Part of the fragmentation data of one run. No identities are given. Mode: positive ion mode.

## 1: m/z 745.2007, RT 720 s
175.138|0.057
186.121|0.064
351.222|0.058
380.248|0.076
389.251|0.064
438.285|0.058
467.308|0.076
703.719|0.061
725.497|0.860
725.832|1.000
726.168|0.544
726.503|0.494
726.832|0.082
728.747|0.079
728.998|0.067
729.234|0.068
741.499|0.059
742.509|0.073
742.751|0.114
743.005|0.103
743.252|0.215
743.500|0.209

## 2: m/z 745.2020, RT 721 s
117.095|0.118
157.104|0.097
170.034|0.093
226.955|0.152
331.208|0.136
389.249|0.104
409.272|0.164
467.814|0.130
505.339|0.110
725.498|1.000
725.830|0.987
726.173|0.435
726.394|0.099
726.506|0.271
726.830|0.124
728.983|0.103
737.495|0.131
741.492|0.174
742.753|0.285
743.009|0.263
743.244|0.411
743.505|0.354

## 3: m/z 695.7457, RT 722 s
158.967|0.037
226.953|0.087
674.189|0.021
681.450|0.060
681.702|0.121
681.955|0.096
682.207|0.064
682.451|0.025
692.221|0.023
692.363|0.023
692.464|0.459
692.587|0.026
692.711|1.000
692.960|0.789
693.213|0.455
693.281|0.035
693.366|0.025
693.464|0.205
693.715|0.074
693.965|0.036

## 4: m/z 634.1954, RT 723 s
90.978|0.577
158.967|0.842
170.034|0.543
216.924|0.560
226.952|1.000
577.370|0.346
631.436|0.641
632.435|0.325

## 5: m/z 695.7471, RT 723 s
90.981|0.028
158.966|0.029
216.924|0.048
226.952|0.064
659.454|0.040
681.458|0.104
681.702|0.210
681.956|0.130
682.205|0.108
682.447|0.025
682.712|0.025
692.348|0.031
692.463|0.633
692.711|1.000
692.901|0.045
692.964|0.821
693.105|0.041
693.213|0.513
693.467|0.210
693.600|0.026
693.714|0.107
693.978|0.058

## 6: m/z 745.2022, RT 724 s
216.925|0.191
380.251|0.256
409.267|0.354
438.285|0.211
447.293|0.193
467.307|0.254
496.329|0.420
525.353|0.211
554.372|0.318
679.458|0.341
725.493|0.752
725.747|0.184
725.832|1.000
726.154|0.248
729.485|0.211
737.491|0.199
742.508|0.262
742.758|0.278
742.845|0.182
743.012|0.313
743.256|0.754
743.503|0.646

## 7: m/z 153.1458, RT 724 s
95.061|0.043
96.083|0.087
109.079|0.066
125.109|0.137
136.105|0.043
137.108|0.051
153.142|1.000

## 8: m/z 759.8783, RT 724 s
216.925|1.000
226.955|0.905
255.154|0.446
438.293|0.495
447.293|0.477
460.292|0.504
460.799|0.559
467.316|0.486
496.828|0.504
518.343|0.500
563.377|0.455
665.443|0.666
737.501|0.559
740.000|0.563
740.252|0.770
740.494|0.734
740.743|0.554
743.511|0.626
744.846|0.811
745.173|0.856
757.773|0.482
758.020|0.455

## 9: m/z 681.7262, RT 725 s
87.049|0.312
90.979|0.260
216.929|0.534
226.952|0.285
496.326|0.323
533.342|0.304
533.850|0.238
666.217|0.384
678.445|0.208
678.946|0.230
679.458|1.000

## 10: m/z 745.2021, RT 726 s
313.199|0.356
389.253|0.352
409.769|0.373
438.290|0.740
447.292|0.390
467.312|0.520
467.816|0.313
496.335|0.365
496.833|0.373
525.354|0.520
554.379|0.559
621.416|0.300
679.451|0.362
725.492|0.563
725.834|0.382
726.169|0.426
729.243|0.565
729.745|0.352
742.763|0.345
743.000|0.744
743.261|0.853
743.512|1.000

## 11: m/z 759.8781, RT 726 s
216.922|0.726
226.948|0.571
243.943|0.513
380.245|0.659
389.252|0.504
409.270|0.770
467.312|0.376
490.325|0.411
525.850|0.496
563.371|0.443
605.901|0.398
621.412|0.438
665.442|0.447
679.455|0.464
717.990|0.491
740.001|0.620
740.497|0.956
743.251|0.531
743.483|0.438
744.847|1.000
745.170|0.686
745.522|0.876

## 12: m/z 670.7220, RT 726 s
226.955|0.765
313.199|0.384
395.258|0.400
666.709|0.322
667.198|1.000
667.447|0.831
668.463|0.298

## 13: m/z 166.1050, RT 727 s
83.064|0.120
107.063|0.110
109.079|0.037
123.095|0.114
124.091|1.000
125.090|0.116
148.090|0.095
149.114|0.040
166.102|0.071

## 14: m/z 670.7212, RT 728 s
115.078|0.255
158.966|0.426
216.925|0.649
226.954|0.746
403.264|0.278
518.333|0.332
533.348|0.261
659.446|0.252
667.211|1.000
668.634|0.278

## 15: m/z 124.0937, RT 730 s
77.042|0.029
79.059|0.070
80.055|0.030
83.065|0.245
84.068|0.037
95.053|0.042
105.048|0.077
106.068|0.157
107.066|0.114
108.069|0.021
109.081|0.023
120.082|0.036
121.091|0.152
122.099|0.426
124.090|1.000

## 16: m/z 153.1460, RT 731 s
94.068|0.255
96.084|1.000
98.085|0.300
109.079|0.408
110.075|0.346
111.094|0.796
122.084|0.286
124.091|0.558
125.111|0.614
135.094|0.246
136.090|0.428
137.085|0.249
151.125|0.646

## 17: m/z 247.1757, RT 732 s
107.062|0.075
124.090|1.000
125.091|0.035
147.088|0.029
148.089|0.148
149.093|0.040
165.116|0.110
175.091|0.026

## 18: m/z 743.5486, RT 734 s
216.933|0.491
226.953|0.503
389.224|0.485
409.269|0.461
438.791|0.976
467.310|0.515
496.330|0.655
525.367|0.661
679.465|0.485
680.476|0.521
737.502|0.679
740.495|1.000

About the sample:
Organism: Mus musculus
Mass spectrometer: impact
Study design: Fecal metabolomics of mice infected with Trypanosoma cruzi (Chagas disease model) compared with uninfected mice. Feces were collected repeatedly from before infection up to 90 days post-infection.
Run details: material: feces; time: day 0 post-infection; treatment: Trypanosoma cruzi infection (CL+Luc); method: LC-MS C18 positive ESI, maXis Impact; health: Chagas disease (infected); infection phase: pre; extract: 50% methanol; latitude and longitude as deposited: 32.84 N, 117.26 W
